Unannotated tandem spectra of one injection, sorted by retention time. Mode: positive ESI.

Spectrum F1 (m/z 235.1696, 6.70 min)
Intense, over 20%: 86.0958, 177.1114

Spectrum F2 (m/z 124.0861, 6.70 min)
Intense, over 20%: 124.0885 | Moderate, 5 to 20%: 107.0590

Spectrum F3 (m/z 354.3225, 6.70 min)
Intense, over 20%: 313.2895, 331.3028, 354.3227 | Moderate, 5 to 20%: 101.0433, 113.0269, 275.2424, 287.2242, 332.3040, 345.3239, 349.3081

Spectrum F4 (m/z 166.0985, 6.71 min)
Intense, over 20%: 166.0964 | Moderate, 5 to 20%: 124.0875, 148.0866

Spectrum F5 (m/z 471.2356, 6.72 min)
Intense, over 20%: 471.2400 | Moderate, 5 to 20%: 173.1319, 177.1092, 321.2132, 334.2740, 385.1891, 400.2153, 434.3353, 454.3487, 468.3068

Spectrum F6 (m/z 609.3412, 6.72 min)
Intense, over 20%: 133.0857, 609.3491 | Moderate, 5 to 20%: 235.1343, 345.2464, 352.1871, 359.3032, 369.1999, 371.2248, 463.2403, 566.3270

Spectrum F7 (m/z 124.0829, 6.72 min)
Intense, over 20%: 102.9574

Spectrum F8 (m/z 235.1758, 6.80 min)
Intense, over 20%: 235.1792 | Moderate, 5 to 20%: 86.0973, 87.0986

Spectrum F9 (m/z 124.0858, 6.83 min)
Intense, over 20%: 124.0370, 124.0862 | Moderate, 5 to 20%: 123.0949

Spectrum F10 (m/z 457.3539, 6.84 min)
Intense, over 20%: 457.3514 | Moderate, 5 to 20%: 125.0968, 177.0901, 205.0092, 245.1172, 252.9375, 270.2356, 367.2460, 374.1916, 441.3639

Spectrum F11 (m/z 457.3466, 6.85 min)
Intense, over 20%: 457.3452 | Moderate, 5 to 20%: 186.0756, 193.0714, 270.2377, 275.1186, 327.1110, 366.7085, 423.2664, 455.3324, 455.3658

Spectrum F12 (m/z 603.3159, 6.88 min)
Intense, over 20%: 603.3161 | Moderate, 5 to 20%: 484.3680, 523.3468, 523.4222 | Faint, up to 5%: 255.2346, 271.1555, 348.2636, 463.2300, 483.3619, 525.4391

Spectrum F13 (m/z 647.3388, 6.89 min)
Intense, over 20%: 647.3424 | Moderate, 5 to 20%: 527.3814, 645.3973 | Faint, up to 5%: 155.1283, 211.1157, 226.1327, 243.1296, 288.1501, 528.3973, 645.4830

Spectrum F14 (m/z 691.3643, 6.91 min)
Intense, over 20%: 691.3652 | Moderate, 5 to 20%: 571.4100 | Faint, up to 5%: 138.1452, 172.1285, 176.1508, 227.1194, 283.1726, 293.2144, 572.4123, 589.4308

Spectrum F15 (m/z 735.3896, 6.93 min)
Intense, over 20%: 735.3937 | Moderate, 5 to 20%: 615.4506, 616.4492, 634.4650, 635.4532, 719.4673 | Faint, up to 5%: 113.0600, 117.0862, 177.0529, 733.4460

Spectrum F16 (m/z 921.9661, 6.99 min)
Intense, over 20%: 227.9238, 229.9188, 247.9301, 321.9330, 454.9377, 677.9768, 789.9843 | Moderate, 5 to 20%: 341.9312, 411.9457, 565.9641

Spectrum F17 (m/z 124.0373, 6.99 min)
Intense, over 20%: 124.0884 | Moderate, 5 to 20%: 123.0904, 124.0365

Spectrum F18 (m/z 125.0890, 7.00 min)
Intense, over 20%: 115.9662

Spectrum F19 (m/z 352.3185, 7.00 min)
Intense, over 20%: 313.3010, 331.3033 | Moderate, 5 to 20%: 127.0952, 170.0318, 183.1559, 219.2062, 291.1555, 296.1284, 313.2024, 333.2960

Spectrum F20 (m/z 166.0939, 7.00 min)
Intense, over 20%: 124.0900, 125.0786

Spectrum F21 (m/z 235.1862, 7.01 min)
Intense, over 20%: 86.0999 | Moderate, 5 to 20%: 96.8839, 101.9275, 206.1061

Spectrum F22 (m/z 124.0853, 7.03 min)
Intense, over 20%: 124.0364, 124.0863 | Faint, up to 5%: 123.0906

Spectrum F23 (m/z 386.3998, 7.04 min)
Intense, over 20%: 368.3838, 386.3952 | Moderate, 5 to 20%: 83.0839, 194.0535, 285.1882, 305.0623, 311.0859, 324.3678, 341.3049, 369.4017

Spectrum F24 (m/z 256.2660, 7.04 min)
Intense, over 20%: 256.2637 | Moderate, 5 to 20%: 93.0732, 111.0765, 116.1009, 135.1178, 163.1426, 193.1242, 199.0824, 227.0801

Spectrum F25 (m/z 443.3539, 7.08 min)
Intense, over 20%: 135.0810, 168.0423, 226.1442, 237.1734, 357.2832, 441.2127, 443.3509 | Moderate, 5 to 20%: 219.2134, 330.2362, 338.3184

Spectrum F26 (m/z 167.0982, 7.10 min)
Intense, over 20%: 124.0894, 167.1022

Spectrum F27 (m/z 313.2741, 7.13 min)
Intense, over 20%: 299.0641, 313.2763 | Moderate, 5 to 20%: 109.0997, 117.0714, 123.0414, 125.0570, 255.2085, 268.9875, 283.0306, 311.1977

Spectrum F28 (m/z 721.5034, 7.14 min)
Intense, over 20%: 721.4997 | Moderate, 5 to 20%: 103.0741, 133.1040, 137.1039, 149.1324, 177.1101, 395.3566, 573.3783, 719.4368, 719.4769

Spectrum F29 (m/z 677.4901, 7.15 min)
Intense, over 20%: 89.0548, 117.0940, 173.0904, 187.0765, 193.0758, 269.1523, 382.2455, 387.1794, 674.5178, 675.4212

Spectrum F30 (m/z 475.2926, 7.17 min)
Intense, over 20%: 118.0935, 251.0466, 307.1065, 308.1103, 363.1715, 419.2419, 475.2922 | Moderate, 5 to 20%: 185.1340, 227.1307, 353.2635

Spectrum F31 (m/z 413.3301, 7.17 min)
Intense, over 20%: 353.2599, 413.3278 | Moderate, 5 to 20%: 175.1299, 215.1865, 219.1444, 221.8930, 271.1028, 312.2916, 411.3229, 411.3680

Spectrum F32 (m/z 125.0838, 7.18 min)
Intense, over 20%: 87.0215, 125.0868

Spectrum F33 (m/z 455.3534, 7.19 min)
Intense, over 20%: 94.9649, 95.0808, 101.0713, 109.0601, 133.1027, 175.1086, 203.1434, 223.1174, 353.2687, 395.3297

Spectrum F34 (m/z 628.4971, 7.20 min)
Intense, over 20%: 611.4833, 628.4910 | Moderate, 5 to 20%: 89.0577, 134.0977, 177.1126, 183.1099, 353.2650, 408.3414, 421.3237, 591.4169

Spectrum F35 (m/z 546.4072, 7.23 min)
Intense, over 20%: 546.4068 | Moderate, 5 to 20%: 93.0726, 109.1018, 174.1207, 189.1614, 232.0804, 249.1780, 265.1768, 365.3097, 543.2629

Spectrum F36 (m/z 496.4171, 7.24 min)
Intense, over 20%: 283.1781, 479.3929, 480.4019, 496.4151 | Moderate, 5 to 20%: 83.0902, 89.0609, 172.1420, 177.1143, 227.0789, 481.4079

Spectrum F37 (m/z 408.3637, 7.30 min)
Intense, over 20%: 391.3440, 392.3459 | Moderate, 5 to 20%: 133.0812, 195.1226, 326.2850, 393.3654 | Faint, up to 5%: 392.4449, 394.8643

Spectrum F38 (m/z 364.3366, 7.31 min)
Intense, over 20%: 347.3150 | Moderate, 5 to 20%: 151.0922, 192.9974, 286.2728, 299.1796, 322.2395

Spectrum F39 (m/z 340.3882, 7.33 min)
Intense, over 20%: 340.3900 | Moderate, 5 to 20%: 245.1367, 253.1511 | Faint, up to 5%: 189.8431, 239.0856, 281.1425

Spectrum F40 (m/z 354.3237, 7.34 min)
Intense, over 20%: 331.3041, 332.3062 | Moderate, 5 to 20%: 95.0183, 98.1046, 313.2895, 315.2965, 319.3015, 333.3078, 349.3146 | Faint, up to 5%: 85.0456

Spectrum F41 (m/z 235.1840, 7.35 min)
Intense, over 20%: 235.1826 | Moderate, 5 to 20%: 86.0966 | Faint, up to 5%: 87.1008, 171.0974, 191.1172

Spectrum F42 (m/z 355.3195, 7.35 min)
Intense, over 20%: 313.2872, 331.3040, 332.3041, 355.3174 | Moderate, 5 to 20%: 75.0260, 117.0724, 131.0878, 314.2953, 333.3053, 349.3156

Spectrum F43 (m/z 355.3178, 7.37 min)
Intense, over 20%: 99.0626, 331.3036, 332.3041, 355.3204 | Moderate, 5 to 20%: 95.0173, 113.0777, 136.0806, 163.1078, 313.2964, 349.3033

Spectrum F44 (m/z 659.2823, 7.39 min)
Intense, over 20%: 659.2872 | Moderate, 5 to 20%: 89.0559, 159.0799, 180.1150, 191.1070, 207.1065, 227.1021, 247.2433, 328.3268, 437.3873

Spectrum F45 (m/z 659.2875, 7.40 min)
Intense, over 20%: 111.0834, 133.0827, 251.1891, 289.1888, 299.2336, 331.1566, 359.3159, 467.3478, 527.3762, 556.9581

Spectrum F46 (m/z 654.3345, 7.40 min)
Intense, over 20%: 389.2561, 393.0825, 525.1667, 637.3025, 638.3148 | Moderate, 5 to 20%: 97.0632, 117.0873, 215.1831, 262.0051, 581.2582

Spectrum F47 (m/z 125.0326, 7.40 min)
Intense, over 20%: 108.0480

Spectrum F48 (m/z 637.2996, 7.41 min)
Intense, over 20%: 133.0869, 581.2422, 637.3075 | Moderate, 5 to 20%: 161.1182, 184.1041, 214.0609, 239.0663, 337.0263, 393.0905, 582.2514

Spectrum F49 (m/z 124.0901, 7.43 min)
Intense, over 20%: 124.0373, 124.0872 | Moderate, 5 to 20%: 123.0927 | Faint, up to 5%: 123.1128, 124.1166

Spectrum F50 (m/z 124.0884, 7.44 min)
Intense, over 20%: 124.0872 | Faint, up to 5%: 84.0426, 115.9591

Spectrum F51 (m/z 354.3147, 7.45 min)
Intense, over 20%: 331.2998, 332.3062, 354.3191 | Moderate, 5 to 20%: 95.0146, 115.0594, 131.0883, 296.2946, 313.2932, 314.2971, 349.3120

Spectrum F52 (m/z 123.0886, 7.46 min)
Intense, over 20%: 123.0883 | Moderate, 5 to 20%: 107.0587

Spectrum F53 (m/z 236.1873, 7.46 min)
Intense, over 20%: 86.0971, 131.0498, 136.9175, 177.0626, 179.0536, 206.9732, 236.1861 | Moderate, 5 to 20%: 150.0012

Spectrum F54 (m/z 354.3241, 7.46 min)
Intense, over 20%: 331.3018 | Moderate, 5 to 20%: 99.0622, 118.0860, 285.2583, 313.2950, 314.3006, 332.3062 | Faint, up to 5%: 95.0141, 117.0723, 349.3123

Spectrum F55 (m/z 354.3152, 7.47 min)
Intense, over 20%: 313.2914, 331.3043, 332.3015 | Moderate, 5 to 20%: 96.0917, 99.0637, 113.0772, 117.0757, 131.0883, 314.2973, 349.3252

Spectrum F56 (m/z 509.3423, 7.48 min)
Intense, over 20%: 509.3387 | Moderate, 5 to 20%: 97.0995, 103.0722, 135.1185, 197.0745, 284.1354, 345.7946, 419.3192, 467.3504, 507.3607

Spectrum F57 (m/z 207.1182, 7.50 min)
Intense, over 20%: 207.1218 | Moderate, 5 to 20%: 133.0643, 149.0623, 165.1141

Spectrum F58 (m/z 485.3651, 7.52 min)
Intense, over 20%: 203.1806, 213.1119, 217.1886, 425.3364, 426.3515, 469.3612 | Moderate, 5 to 20%: 169.0891, 205.1918, 207.1343, 209.1378

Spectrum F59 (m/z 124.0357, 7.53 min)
Intense, over 20%: 108.0533, 124.0363

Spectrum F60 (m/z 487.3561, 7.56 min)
Intense, over 20%: 163.1438, 213.1136, 231.1263, 313.2667, 425.3388, 469.3506, 470.3461, 485.3818 | Moderate, 5 to 20%: 185.1297, 239.2418

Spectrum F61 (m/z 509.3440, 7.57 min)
Intense, over 20%: 509.3457 | Moderate, 5 to 20%: 493.4035, 507.3215 | Faint, up to 5%: 128.0666, 168.0444, 201.1242, 283.1729, 285.2394, 494.4068, 506.3481

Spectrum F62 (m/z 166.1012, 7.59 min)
Intense, over 20%: 107.0544, 124.0874, 149.0615

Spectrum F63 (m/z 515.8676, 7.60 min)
Intense, over 20%: 133.0841, 141.1649, 161.1336, 167.1825, 177.1132, 282.1693, 419.3698, 421.2532, 441.2707, 457.3123

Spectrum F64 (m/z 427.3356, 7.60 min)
Intense, over 20%: 162.1301, 197.1109, 239.2397, 267.1656, 325.3312, 341.3018, 400.1833, 425.2148, 425.3534, 425.3846

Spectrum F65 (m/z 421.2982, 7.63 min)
Intense, over 20%: 97.0638, 102.9809, 162.8565, 171.1351, 177.1165, 329.1833, 363.1873, 401.3952, 405.3647, 419.3399

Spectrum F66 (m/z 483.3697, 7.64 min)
Intense, over 20%: 207.1013, 481.3555, 483.3728 | Moderate, 5 to 20%: 89.0615, 131.0684, 133.0859, 173.1263, 177.1106, 225.2198, 481.3147

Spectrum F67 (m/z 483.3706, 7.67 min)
Intense, over 20%: 189.1107, 227.1300, 483.3777 | Moderate, 5 to 20%: 177.0838, 239.1608, 266.1112, 339.2876, 341.2069, 465.3617, 481.3491

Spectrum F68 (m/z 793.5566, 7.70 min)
Intense, over 20%: 793.5656 | Moderate, 5 to 20%: 87.0425, 97.0989, 101.0564, 178.1583, 271.1815, 295.1428, 307.1734, 539.4093, 791.4942

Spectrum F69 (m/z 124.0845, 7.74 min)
Intense, over 20%: 124.0858 | Moderate, 5 to 20%: 123.0940, 124.0352 | Faint, up to 5%: 124.1562

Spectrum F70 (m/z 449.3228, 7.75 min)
Intense, over 20%: 109.1005, 127.1535, 177.0900, 225.1495, 427.3745, 449.3208 | Moderate, 5 to 20%: 201.1654, 386.3022, 389.0245, 433.3232

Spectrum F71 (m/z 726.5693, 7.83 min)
Intense, over 20%: 117.0900, 133.0817, 158.0875, 168.0362, 233.0699, 245.1280, 245.1594, 273.2321, 275.1652, 726.5654

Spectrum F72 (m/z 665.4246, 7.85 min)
Intense, over 20%: 665.4265 | Moderate, 5 to 20%: 103.0719, 117.0885, 179.0702, 195.0562, 240.1481, 391.3091, 521.3516, 643.6033, 663.4281

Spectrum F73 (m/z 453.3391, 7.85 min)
Intense, over 20%: 135.1152, 171.1392, 181.1206, 217.1924, 220.9673, 331.1538, 367.2746, 413.2610, 421.3412, 424.2572

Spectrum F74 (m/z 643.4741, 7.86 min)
Intense, over 20%: 643.4741 | Moderate, 5 to 20%: 127.0912, 199.1069, 369.1906, 387.2053, 391.2965, 483.3706, 484.3717, 626.4434, 641.4763

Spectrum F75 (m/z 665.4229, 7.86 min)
Intense, over 20%: 643.5939, 663.4406, 665.4227 | Moderate, 5 to 20%: 134.1033, 165.0896, 199.1443, 270.1123, 297.1830, 475.3282, 505.3535

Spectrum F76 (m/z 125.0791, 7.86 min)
Intense, over 20%: 116.9674

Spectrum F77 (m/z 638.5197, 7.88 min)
Intense, over 20%: 95.0487, 117.0890, 201.1136, 227.1409, 229.1094, 579.4161, 621.4902, 622.5067, 635.4386, 638.5131

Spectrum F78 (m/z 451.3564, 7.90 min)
Intense, over 20%: 177.1611, 187.1482, 201.1644, 261.1844, 391.3312, 451.3508 | Moderate, 5 to 20%: 173.1350, 189.1590, 203.1780, 255.2134

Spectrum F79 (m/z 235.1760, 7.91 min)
Intense, over 20%: 86.0949, 235.1767

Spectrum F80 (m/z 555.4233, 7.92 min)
Intense, over 20%: 555.4257 | Moderate, 5 to 20%: 125.0524, 129.0538, 212.1399, 331.3011, 357.0801, 385.3612, 479.3580, 535.4641, 552.3911

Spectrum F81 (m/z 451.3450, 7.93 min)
Intense, over 20%: 177.1689, 185.1325, 187.1432, 189.1615, 191.1094, 203.1820, 293.2253, 365.3109, 391.3347, 425.9088

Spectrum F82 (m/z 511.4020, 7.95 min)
Intense, over 20%: 511.3950 | Moderate, 5 to 20%: 97.0614, 167.1039, 175.1243, 191.1815, 213.1645, 247.1612, 282.2266, 289.2187, 319.2360

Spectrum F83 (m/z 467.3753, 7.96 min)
Intense, over 20%: 465.3559, 467.3744 | Moderate, 5 to 20%: 125.0604, 154.8758, 156.0959, 280.1963, 302.8381, 407.3373, 424.3324, 451.3605

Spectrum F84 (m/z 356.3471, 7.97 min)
Intense, over 20%: 313.2901, 331.2994, 332.3040, 354.3175, 356.3492 | Moderate, 5 to 20%: 111.0391, 111.0611, 121.0723, 284.2977, 333.3038

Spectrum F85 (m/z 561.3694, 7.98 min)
Intense, over 20%: 561.3719 | Moderate, 5 to 20%: 136.0457, 167.0678, 207.0637, 227.1277, 235.1257, 296.1563, 531.4046, 559.1295, 559.4042

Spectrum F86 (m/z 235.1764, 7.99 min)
Intense, over 20%: 235.1779 | Moderate, 5 to 20%: 86.0952 | Faint, up to 5%: 109.0656, 176.0981, 187.9601

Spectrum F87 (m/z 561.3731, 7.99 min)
Intense, over 20%: 561.3743 | Moderate, 5 to 20%: 147.1243, 191.0458, 200.0205, 253.2504, 263.1555, 305.1292, 313.1146, 315.2740, 339.1242

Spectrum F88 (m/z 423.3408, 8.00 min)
Intense, over 20%: 123.0835, 129.0463, 131.0940, 160.1251, 221.1499, 269.1311, 381.3338, 421.1964, 421.2274, 421.3676

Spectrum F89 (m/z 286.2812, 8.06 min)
Intense, over 20%: 85.1016, 101.0914, 163.1494, 164.1454, 201.1075, 245.1515, 247.2393, 253.1418, 265.2543, 286.2794

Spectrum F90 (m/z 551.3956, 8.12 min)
Intense, over 20%: 549.3715, 551.3927 | Moderate, 5 to 20%: 115.1135, 117.0892, 126.0745, 135.1125, 167.0891, 234.1730, 341.2996, 442.2953

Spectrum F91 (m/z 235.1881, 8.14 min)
Intense, over 20%: 86.0957, 200.1503 | Moderate, 5 to 20%: 87.0978

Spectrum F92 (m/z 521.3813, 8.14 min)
Intense, over 20%: 111.1215, 519.3734, 521.3770 | Moderate, 5 to 20%: 190.9012, 265.1487, 393.2074, 441.3715, 474.8879, 495.8449, 518.3557

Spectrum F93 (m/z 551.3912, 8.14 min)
Intense, over 20%: 99.0423, 551.3837 | Moderate, 5 to 20%: 108.0894, 117.0900, 147.0860, 168.0346, 169.0291, 175.1072, 255.1868, 549.3749

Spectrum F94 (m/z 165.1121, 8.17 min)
Intense, over 20%: 124.0870, 165.1151 | Moderate, 5 to 20%: 124.0346, 148.0874, 149.0783

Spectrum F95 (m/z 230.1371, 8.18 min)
Intense, over 20%: 148.0871, 149.0703, 230.1360 | Moderate, 5 to 20%: 126.0225, 173.0262, 200.9771

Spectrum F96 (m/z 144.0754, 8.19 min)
Intense, over 20%: 101.0713, 102.0556 | Moderate, 5 to 20%: 121.9700 | Faint, up to 5%: 86.0387

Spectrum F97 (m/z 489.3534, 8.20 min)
Intense, over 20%: 233.1162, 489.3512 | Moderate, 5 to 20%: 101.0982, 129.0535, 189.0993, 195.1365, 207.0965, 234.1169, 271.0236, 377.2043

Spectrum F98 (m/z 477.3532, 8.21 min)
Intense, over 20%: 477.3571 | Moderate, 5 to 20%: 110.1022, 149.0921, 152.0833, 185.0876, 257.1594, 280.0705, 390.3550, 459.1831, 459.4141

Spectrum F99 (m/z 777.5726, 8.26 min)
Intense, over 20%: 175.1330, 233.1731, 777.5668 | Moderate, 5 to 20%: 101.0920, 117.0882, 175.0956, 215.1632, 291.2135, 413.2642, 738.4997

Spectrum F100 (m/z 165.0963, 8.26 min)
Intense, over 20%: 124.0867, 125.0807, 165.0994

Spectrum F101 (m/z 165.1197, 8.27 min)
Intense, over 20%: 80.9429, 124.0852 | Moderate, 5 to 20%: 148.0883

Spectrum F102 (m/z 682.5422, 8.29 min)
Intense, over 20%: 227.2008, 682.5388 | Moderate, 5 to 20%: 117.0881, 157.1221, 177.1417, 218.1941, 227.1299, 228.2035, 233.1129, 679.4705

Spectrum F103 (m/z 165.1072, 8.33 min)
Intense, over 20%: 107.0607, 123.0948, 124.0835, 125.0677, 148.0853

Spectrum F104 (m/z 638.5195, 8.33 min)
Intense, over 20%: 227.1994, 638.5174 | Moderate, 5 to 20%: 99.0759, 157.1279, 228.1973, 229.2029, 237.1514, 270.2253, 565.3867, 635.4155

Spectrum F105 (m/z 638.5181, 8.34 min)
Intense, over 20%: 227.2001, 638.5219 | Moderate, 5 to 20%: 228.2016, 229.1972, 251.1952, 411.3473, 621.4952, 635.4468, 636.4127, 636.4561

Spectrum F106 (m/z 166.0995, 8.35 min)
Intense, over 20%: 124.0855, 166.0970 | Moderate, 5 to 20%: 125.0678

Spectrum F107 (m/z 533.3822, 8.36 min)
Intense, over 20%: 173.0997, 533.3787 | Moderate, 5 to 20%: 91.0759, 190.0276, 191.1009, 207.1026, 309.1660, 367.1699, 385.3527, 531.3735

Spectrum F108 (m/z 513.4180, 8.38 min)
Intense, over 20%: 513.4114 | Moderate, 5 to 20%: 209.1248, 227.1209 | Faint, up to 5%: 141.0517, 149.0954, 169.0477, 179.1058, 194.1136, 228.1291, 347.0511

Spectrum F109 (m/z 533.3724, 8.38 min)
Intense, over 20%: 533.3797 | Moderate, 5 to 20%: 127.0745, 133.1047, 149.1309, 166.0689, 251.2769, 262.0496, 283.1754, 417.2483, 531.3149

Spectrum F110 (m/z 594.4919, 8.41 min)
Intense, over 20%: 227.2000, 594.4908 | Moderate, 5 to 20%: 115.0719, 125.0769, 169.1868, 330.1492, 335.2541, 363.2455, 427.3621, 591.4517

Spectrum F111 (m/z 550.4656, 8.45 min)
Intense, over 20%: 227.2013 | Moderate, 5 to 20%: 177.1571, 189.0982, 252.2273, 265.0735, 280.2636, 293.1294, 299.3162, 421.8349, 489.3532

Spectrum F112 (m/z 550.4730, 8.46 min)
Intense, over 20%: 227.2003, 533.4377, 550.4724 | Moderate, 5 to 20%: 101.0751, 111.1179, 123.0389, 125.0595, 162.9061, 283.2959, 297.2708

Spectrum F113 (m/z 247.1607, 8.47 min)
Intense, over 20%: 124.0872, 125.0916 | Moderate, 5 to 20%: 80.9467, 148.0872, 201.1095 | Faint, up to 5%: 124.1093

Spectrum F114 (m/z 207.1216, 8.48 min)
Intense, over 20%: 165.1121, 207.1242 | Moderate, 5 to 20%: 107.0836, 124.0897, 148.0842, 166.0987, 191.1270 | Faint, up to 5%: 167.0962, 190.0501

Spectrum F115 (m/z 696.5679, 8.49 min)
Intense, over 20%: 227.1984, 696.5630 | Moderate, 5 to 20%: 117.0891, 157.1209, 175.1360, 177.1302, 215.1723, 228.2043, 233.1726, 243.1230

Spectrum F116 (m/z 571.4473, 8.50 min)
Intense, over 20%: 317.1760, 571.4506 | Moderate, 5 to 20%: 133.0878, 165.1024, 169.0832, 295.1811, 296.1921, 308.1057, 395.3492, 537.4628

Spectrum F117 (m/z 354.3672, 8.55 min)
Intense, over 20%: 141.0903, 181.0871, 209.0592, 211.0451, 228.2259, 329.3197, 336.9766

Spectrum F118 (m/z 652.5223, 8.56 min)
Intense, over 20%: 227.2039, 649.4370, 652.5197 | Moderate, 5 to 20%: 97.0681, 101.0609, 117.0900, 239.1716, 325.2000, 427.3557, 650.2740

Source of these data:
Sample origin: Homo sapiens
Instrument: maXis
Preparation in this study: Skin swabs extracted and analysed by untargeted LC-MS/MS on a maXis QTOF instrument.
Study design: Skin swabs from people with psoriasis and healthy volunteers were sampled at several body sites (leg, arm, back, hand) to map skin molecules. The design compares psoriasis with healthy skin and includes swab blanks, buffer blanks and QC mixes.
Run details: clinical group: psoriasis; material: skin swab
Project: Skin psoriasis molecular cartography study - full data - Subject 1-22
